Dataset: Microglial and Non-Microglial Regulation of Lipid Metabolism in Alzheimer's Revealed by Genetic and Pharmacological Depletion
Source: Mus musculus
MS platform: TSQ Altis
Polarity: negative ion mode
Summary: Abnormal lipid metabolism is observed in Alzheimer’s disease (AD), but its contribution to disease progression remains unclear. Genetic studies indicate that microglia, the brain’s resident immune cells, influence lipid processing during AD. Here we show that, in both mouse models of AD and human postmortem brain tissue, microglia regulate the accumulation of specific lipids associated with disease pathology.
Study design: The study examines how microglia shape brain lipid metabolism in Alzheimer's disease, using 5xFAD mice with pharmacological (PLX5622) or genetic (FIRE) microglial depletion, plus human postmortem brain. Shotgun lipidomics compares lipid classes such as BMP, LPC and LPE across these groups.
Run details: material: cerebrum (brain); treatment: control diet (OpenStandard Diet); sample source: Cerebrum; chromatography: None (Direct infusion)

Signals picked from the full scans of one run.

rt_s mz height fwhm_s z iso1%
2 665.1 1.1e4 11 - -
3 730.8 1.4e4 7 - -
3 761.9 1.3e4 9 - -
3 810.2 1.3e4 6 - -
3 974.2 1.3e4 9 - -
3 942.7 1.1e4 5 - -
3 859.0 1.1e4 3 - -
4 883.3 1.8e4 5 - -
4 859.8 1.6e4 4 - -
4 553.8 1.1e4 8 - -
4 522.4 1.0e4 4 - -
4 951.8 9.2e3 7 - -
4 604.9 7.5e3 4 - -
5 619.3 2.1e4 6 - -
5 900.3 1.8e4 16 - -
5 647.2 1.7e4 10 - -
5 785.0 1.6e4 6 - -
5 602.4 1.6e4 4 - -
5 643.7 1.5e4 5 - -
5 612.2 1.5e4 7 - -
5 962.5 1.2e4 4 - -
5 665.7 1.2e4 9 - -
5 964.2 1.1e4 5 - -
5 842.8 9.0e3 7 - -
5 662.5 8.9e3 7 - -
5 828.3 8.6e3 8 - -
5 520.1 7.7e3 6 - -
6 901.8 2.3e4 6 - -
6 880.7 1.9e4 17 - -
6 938.7 1.8e4 7 1 57
6 861.2 1.8e4 8 - -
6 722.7 1.7e4 9 - -
6 894.8 1.7e4 8 - -
6 867.0 1.4e4 8 1 46
6 993.1 1.4e4 9 - -
6 644.4 1.2e4 3 - -
6 896.2 1.1e4 8 - -
6 624.2 9.4e3 5 - -
6 705.0 8.8e3 4 - -
6 577.6 8.7e3 6 - -
